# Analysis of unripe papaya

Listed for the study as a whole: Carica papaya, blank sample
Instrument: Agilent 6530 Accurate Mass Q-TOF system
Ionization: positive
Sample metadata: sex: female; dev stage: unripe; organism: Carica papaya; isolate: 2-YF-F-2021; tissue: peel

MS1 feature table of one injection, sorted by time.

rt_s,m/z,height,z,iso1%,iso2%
816,249.996,2.2e3,-,-,-
817,370.233,1.9e3,-,-,-
817,175.975,2.6e3,-,-,-
818,176.027,1.2e3,-,-,-
818,70.958,1.2e3,-,-,-
818,133.068,1.5e3,-,-,-
821,121.138,1.7e3,-,-,-
821,99.927,1.4e3,-,-,-
821,345.155,1.2e3,-,-,-
822,125.096,1.7e3,-,-,-
822,186.957,1.3e3,-,-,-
822,154.966,1.3e3,-,-,-
823,143.959,1.3e3,-,-,-
823,345.150,1.4e3,-,-,-
826,172.970,1.6e3,-,-,-
828,131.930,1.4e3,-,-,-
828,114.981,1.3e3,-,-,-
829,186.961,1.4e3,-,-,-
830,191.954,1.2e3,-,-,-
830,139.965,1.4e3,-,-,-
831,142.966,1.4e3,-,-,-
833,186.959,1.5e3,-,-,-
833,370.232,1.2e3,-,-,-
834,114.981,1.5e3,-,-,-
834,154.967,1.3e3,-,-,-
835,199.999,1.7e3,-,-,-
835,249.994,1.7e3,-,-,-
835,186.960,1.6e3,-,-,-
835,113.963,2.0e3,-,-,-
836,109.945,1.2e3,-,-,-
836,172.973,1.3e3,-,-,-
837,182.983,2.3e3,-,-,-
837,154.967,1.3e3,-,-,-
837,98.971,1.3e3,-,-,-
837,200.001,1.2e3,-,-,-
838,112.957,1.5e3,-,-,-
839,959.965,1.4e3,-,-,-
839,159.968,1.2e3,-,-,-
840,133.067,1.2e3,-,-,-
841,99.926,1.5e3,-,-,-
841,128.952,3.0e3,-,-,-
841,182.981,2.3e3,-,-,-
841,186.957,1.4e3,-,-,-
843,133.068,1.3e3,-,-,-
845,131.932,1.4e3,-,-,-
846,109.944,1.3e3,-,-,-
847,122.053,2.6e3,-,-,-
847,249.996,1.3e3,-,-,-
847,131.930,1.3e3,-,-,-
848,124.962,1.3e3,-,-,-
848,186.960,1.4e3,-,-,-
848,384.249,3.0e3,-,-,-
850,154.967,1.3e3,-,-,-
851,112.956,1.5e3,-,-,-
852,100.933,1.3e3,-,-,-
852,186.958,1.6e3,-,-,-
852,142.963,1.4e3,-,-,-
853,114.981,1.2e3,-,-,-
854,182.980,2.3e3,-,-,-
857,142.961,1.5e3,-,-,-
857,176.929,1.5e3,-,-,-
858,172.974,1.3e3,-,-,-
860,122.054,2.7e3,-,-,-
860,122.052,2.4e3,-,-,-
860,209.138,1.5e3,-,-,-
861,182.982,2.2e3,-,-,-
861,131.931,1.8e3,-,-,-
862,135.101,1.2e3,-,-,-
862,121.139,1.6e3,-,-,-
863,157.966,2.7e3,-,-,-
864,121.139,1.6e3,-,-,-
865,186.960,1.3e3,-,-,-
867,113.965,1.8e3,-,-,-
867,176.930,1.3e3,-,-,-
867,99.927,1.2e3,-,-,-
867,59.050,1.7e3,-,-,-
868,200.000,1.3e3,-,-,-
868,959.964,1.3e3,-,-,-
869,139.965,1.3e3,-,-,-
869,114.985,1.2e3,-,-,-
871,130.966,2.3e3,-,-,-
873,136.062,2.3e3,-,-,-
873,434.238,1.3e3,-,-,-
873,154.967,1.3e3,-,-,-
874,140.953,3.0e3,-,-,-
874,99.925,1.5e3,-,-,-
874,186.959,1.5e3,-,-,-
874,109.944,1.3e3,-,-,-
875,182.982,1.7e3,-,-,-
877,315.104,1.2e3,-,-,-
877,182.980,1.9e3,-,-,-
878,186.963,1.2e3,-,-,-
878,147.043,1.6e3,-,-,-
879,200.000,1.3e3,-,-,-
879,142.961,1.5e3,-,-,-
880,274.201,1.3e3,-,-,-
880,301.125,1.8e3,-,-,-
881,117.091,2.8e3,-,-,-
882,186.959,1.4e3,-,-,-
882,77.501,1.3e3,-,-,-
883,580.296,2.8e3,1,32,-
883,209.090,1.4e3,-,-,-
884,116.977,1.3e3,-,-,-
884,182.981,1.8e3,-,-,-
884,98.964,1.2e3,-,-,-
885,146.060,1.4e3,-,-,-
885,121.138,1.6e3,-,-,-
885,186.956,1.4e3,-,-,-
886,209.094,1.4e3,-,-,-
888,182.978,1.8e3,-,-,-
889,109.944,1.4e3,-,-,-
893,99.927,1.5e3,-,-,-
893,182.983,1.8e3,-,-,-
893,142.961,1.3e3,-,-,-
894,122.053,2.6e3,-,-,-
894,186.960,1.4e3,-,-,-
894,959.964,1.3e3,-,-,-
899,218.101,2.4e3,-,-,-
899,87.925,2.1e3,-,-,-
900,130.967,2.0e3,-,-,-
901,109.944,1.3e3,-,-,-
902,131.931,1.5e3,-,-,-
902,142.963,1.3e3,-,-,-
902,186.961,1.6e3,-,-,-
903,231.170,3.0e3,-,-,-
903,172.973,1.5e3,-,-,-
904,186.959,1.4e3,-,-,-
904,131.930,1.3e3,-,-,-
904,77.502,1.3e3,-,-,-
905,99.930,1.3e3,-,-,-
907,121.138,1.6e3,-,-,-
908,959.963,1.2e3,-,-,-
909,111.984,1.7e3,-,-,-
909,182.979,1.7e3,-,-,-
909,154.967,1.4e3,-,-,-
909,99.926,1.5e3,-,-,-
911,419.244,1.5e3,-,-,-
912,163.040,1.3e3,-,-,-
913,300.203,1.4e3,-,-,-
914,385.233,2.4e3,-,-,-
914,140.953,2.8e3,-,-,-
914,109.945,1.5e3,-,-,-
915,122.053,3.0e3,-,-,-
915,121.138,1.9e3,-,-,-
916,147.043,1.5e3,-,-,-
917,109.943,1.4e3,-,-,-
917,114.981,1.2e3,-,-,-
917,199.999,1.2e3,-,-,-
918,135.102,2.0e3,-,-,-
918,580.295,1.4e3,-,-,-
918,124.963,1.3e3,-,-,-
918,116.977,1.2e3,-,-,-
919,182.981,1.9e3,-,-,-
920,959.961,1.4e3,-,-,-
921,412.280,2.4e3,-,-,-
923,142.962,1.3e3,-,-,-
924,172.972,1.3e3,-,-,-
925,112.957,1.3e3,-,-,-
925,121.138,1.8e3,-,-,-
925,401.126,1.4e3,-,-,-
926,134.060,1.5e3,-,-,-
926,131.930,1.4e3,-,-,-
926,159.966,1.3e3,-,-,-
927,374.226,1.4e3,-,-,-
929,77.501,1.2e3,-,-,-
930,122.053,2.6e3,-,-,-
930,199.999,1.3e3,-,-,-
931,99.926,1.2e3,-,-,-
934,186.957,1.4e3,-,-,-
934,142.962,1.2e3,-,-,-
935,175.975,2.4e3,-,-,-
935,312.163,1.2e3,-,-,-
936,312.166,1.5e3,-,-,-
938,117.935,1.6e3,-,-,-
940,177.055,1.4e3,-,-,-
940,131.930,1.6e3,-,-,-
941,182.979,1.7e3,-,-,-
941,142.962,1.4e3,-,-,-
941,59.050,1.4e3,-,-,-
942,140.952,2.5e3,-,-,-
943,112.957,1.4e3,-,-,-
946,182.982,1.6e3,-,-,-
946,199.999,1.3e3,-,-,-
947,142.962,1.3e3,-,-,-
947,121.138,1.5e3,-,-,-
949,70.958,1.3e3,-,-,-
950,182.980,1.8e3,-,-,-
950,272.185,3.1e3,-,-,-
950,186.959,1.4e3,-,-,-
952,128.952,2.5e3,-,-,-
953,391.156,2.0e3,-,-,-
954,431.152,1.4e3,-,-,-
954,391.159,2.2e3,-,-,-
956,175.976,2.9e3,-,-,-
957,124.962,1.3e3,-,-,-
958,150.046,1.4e3,-,-,-
959,99.926,1.3e3,-,-,-
961,130.967,1.7e3,-,-,-
963,186.959,1.4e3,-,-,-
964,182.981,1.8e3,-,-,-
966,122.053,3.0e3,-,-,-
968,374.219,1.2e3,-,-,-
969,103.956,1.3e3,-,-,-
970,182.978,1.5e3,-,-,-
971,114.091,2.4e3,-,-,-
971,121.138,1.6e3,-,-,-
973,128.952,2.3e3,-,-,-
973,109.944,1.4e3,-,-,-
974,223.153,1.9e3,-,-,-
975,182.978,1.5e3,-,-,-
975,99.926,1.3e3,-,-,-
975,77.501,1.3e3,-,-,-
977,220.169,1.3e3,-,-,-
978,257.320,1.8e3,-,-,-
978,959.962,1.3e3,-,-,-
978,130.967,1.6e3,-,-,-
979,246.178,2.2e3,-,-,-
981,193.144,1.3e3,-,-,-
981,186.958,1.3e3,-,-,-
982,182.980,1.7e3,-,-,-
983,150.045,1.3e3,-,-,-
985,157.966,1.5e3,-,-,-
985,246.175,1.3e3,-,-,-
985,128.951,2.3e3,-,-,-
985,288.145,1.8e3,-,-,-
986,182.981,1.6e3,-,-,-
987,150.046,1.3e3,-,-,-
988,388.253,1.4e3,-,-,-
990,131.930,1.2e3,-,-,-
991,150.045,1.8e3,-,-,-
991,186.958,1.2e3,-,-,-
992,99.926,1.3e3,-,-,-
992,131.930,1.2e3,-,-,-
992,959.969,1.2e3,-,-,-
992,420.184,1.5e3,-,-,-
993,147.043,1.6e3,-,-,-
993,257.191,2.2e3,-,-,-
993,446.200,1.4e3,-,-,-
995,157.966,1.8e3,-,-,-
996,418.133,1.5e3,-,-,-
996,186.959,1.6e3,-,-,-
997,182.978,1.7e3,-,-,-
997,193.143,2.9e3,-,-,-
998,245.186,1.8e3,-,-,-
998,103.956,1.5e3,-,-,-
999,319.207,2.0e3,2,46,-
1001,59.050,1.8e3,-,-,-
1002,131.930,1.4e3,-,-,-
1003,77.502,1.4e3,-,-,-
1004,99.926,1.3e3,-,-,-
1005,98.963,1.4e3,-,-,-
1005,147.042,1.8e3,-,-,-
1005,109.944,1.4e3,-,-,-
1005,117.091,1.3e3,-,-,-
1006,773.212,1.4e3,-,-,-
1008,182.978,1.5e3,-,-,-
1008,99.926,1.2e3,-,-,-
1010,432.278,1.6e3,-,-,-
1010,121.139,1.6e3,-,-,-
1011,122.054,2.9e3,-,-,-
1011,182.980,1.8e3,-,-,-
1013,460.252,2.1e3,-,-,-
1013,130.966,1.4e3,-,-,-
1016,130.969,1.2e3,-,-,-
1016,186.958,1.8e3,-,-,-
1019,103.955,1.2e3,-,-,-
1020,182.981,1.7e3,-,-,-
1020,130.967,1.4e3,-,-,-
1021,445.183,2.0e3,-,-,-
1023,245.185,1.8e3,-,-,-
1025,382.169,1.8e3,-,-,-
1025,99.926,1.5e3,-,-,-
1026,182.976,1.3e3,-,-,-
1026,98.961,1.2e3,-,-,-
1027,387.125,1.3e3,-,-,-
1029,476.306,1.2e3,-,-,-
1030,182.980,1.7e3,-,-,-
1031,131.929,1.4e3,-,-,-
1032,151.041,1.3e3,-,-,-
1033,310.186,1.4e3,-,-,-
1033,77.502,1.3e3,-,-,-
1033,256.192,1.6e3,-,-,-
1034,230.102,1.9e3,-,-,-
1034,847.112,1.8e3,-,-,-
1034,795.170,1.5e3,-,-,-
1035,811.137,2.9e3,1,45,29
1035,418.132,1.2e3,-,-,-
1036,182.977,1.9e3,-,-,-
1036,795.174,1.5e3,-,-,-
1036,293.124,1.3e3,-,-,-
1036,449.106,1.5e3,-,-,-
1037,491.350,1.4e3,-,-,-
1037,665.078,1.4e3,-,-,-
1037,780.200,1.4e3,-,-,-
1037,406.073,2.0e3,-,-,-
1038,267.180,1.6e3,-,-,-
1039,150.045,1.7e3,-,-,-
1039,59.050,1.4e3,-,-,-
1041,238.178,1.6e3,-,-,-
1041,371.212,2.2e3,-,-,-
1043,128.952,2.3e3,-,-,-
1046,133.014,1.2e3,-,-,-
1047,182.978,1.7e3,-,-,-
1047,255.184,1.4e3,-,-,-
1048,199.998,1.4e3,-,-,-
1050,318.092,1.4e3,-,-,-
1051,318.096,1.3e3,-,-,-
1051,266.177,1.3e3,-,-,-
1051,266.174,1.4e3,-,-,-
1052,172.969,1.2e3,-,-,-
1052,130.968,1.3e3,-,-,-
1053,88.932,1.3e3,-,-,-
1054,182.982,1.6e3,-,-,-
1055,99.925,1.3e3,-,-,-
1056,130.967,1.4e3,-,-,-
1057,151.042,1.3e3,-,-,-
1058,181.049,2.2e3,-,-,-
1058,473.337,2.1e3,-,-,-
1059,279.170,1.7e3,-,-,-
1059,182.982,1.6e3,-,-,-
1060,131.930,1.5e3,-,-,-
1060,355.259,1.2e3,-,-,-
1060,294.189,2.5e3,-,-,-
1060,151.041,1.2e3,-,-,-
1061,244.184,1.2e3,-,-,-
1061,142.962,1.2e3,-,-,-
1061,493.362,2.2e3,-,-,-
1062,133.014,1.2e3,-,-,-
1062,267.183,2.9e3,-,-,-
1062,87.925,1.6e3,-,-,-
1063,248.186,1.5e3,-,-,-
1063,267.685,1.5e3,-,-,-
1063,280.192,2.8e3,-,-,-
1064,248.191,1.5e3,-,-,-
1064,280.690,1.4e3,-,-,-
1064,175.976,2.1e3,-,-,-
1064,771.232,1.3e3,-,-,-
1065,70.958,1.2e3,-,-,-
1065,478.361,2.8e3,-,-,-
1065,210.179,1.3e3,-,-,-
1066,674.168,1.3e3,-,-,-
1066,236.163,2.6e3,-,-,-
1066,248.189,1.3e3,-,-,-
1066,380.279,2.8e3,-,-,-
1066,124.112,2.3e3,-,-,-
1066,360.204,1.4e3,-,-,-
1067,108.081,2.8e3,-,-,-
1067,122.095,1.8e3,-,-,-
1067,110.097,1.5e3,-,-,-
1067,256.190,3.0e3,-,-,-
1067,109.089,1.2e3,-,-,-
1068,408.300,1.9e3,-,-,-
1068,192.174,1.5e3,-,-,-
1068,394.293,1.3e3,-,-,-
1069,229.175,3.0e3,-,-,-
1069,240.187,1.6e3,-,-,-
1070,207.087,1.3e3,-,-,-
1071,182.979,1.6e3,-,-,-
1072,158.001,3.0e3,-,-,-
1072,133.013,1.4e3,-,-,-
1074,476.529,1.3e3,-,-,-
1075,124.963,1.2e3,-,-,-
1075,207.086,1.3e3,-,-,-
1077,59.051,1.2e3,-,-,-
1077,374.143,1.8e3,-,-,-
1078,130.966,1.3e3,-,-,-
1079,157.965,1.2e3,-,-,-
1079,99.926,1.2e3,-,-,-
1080,247.688,1.7e3,-,-,-
1080,151.043,1.3e3,-,-,-
1081,244.181,2.6e3,-,-,-
1081,253.167,1.8e3,-,-,-
1081,182.981,1.6e3,-,-,-
1081,487.352,1.4e3,-,-,-
1083,279.177,1.3e3,-,-,-
1083,279.174,1.5e3,-,-,-
1084,182.982,1.8e3,-,-,-
1084,157.965,1.3e3,-,-,-
1086,109.944,1.7e3,-,-,-
1088,244.184,1.5e3,-,-,-
1089,113.963,1.9e3,-,-,-
1090,103.956,1.4e3,-,-,-
1091,238.301,1.8e3,-,-,-
1093,59.051,1.2e3,-,-,-
1093,232.117,2.7e3,-,-,-
1094,182.980,1.8e3,-,-,-
1094,131.930,1.2e3,-,-,-
1094,112.958,1.2e3,-,-,-
1095,244.180,1.6e3,-,-,-
1101,244.183,1.2e3,-,-,-
1102,339.186,1.3e3,-,-,-
1102,248.193,2.1e3,-,-,-
1102,244.179,1.3e3,-,-,-
1102,124.960,1.3e3,-,-,-
1103,150.046,2.3e3,-,-,-
1103,207.088,1.5e3,-,-,-
1103,133.014,1.4e3,-,-,-
1104,151.042,1.6e3,-,-,-
1105,239.184,1.4e3,-,-,-
1105,124.964,1.3e3,-,-,-
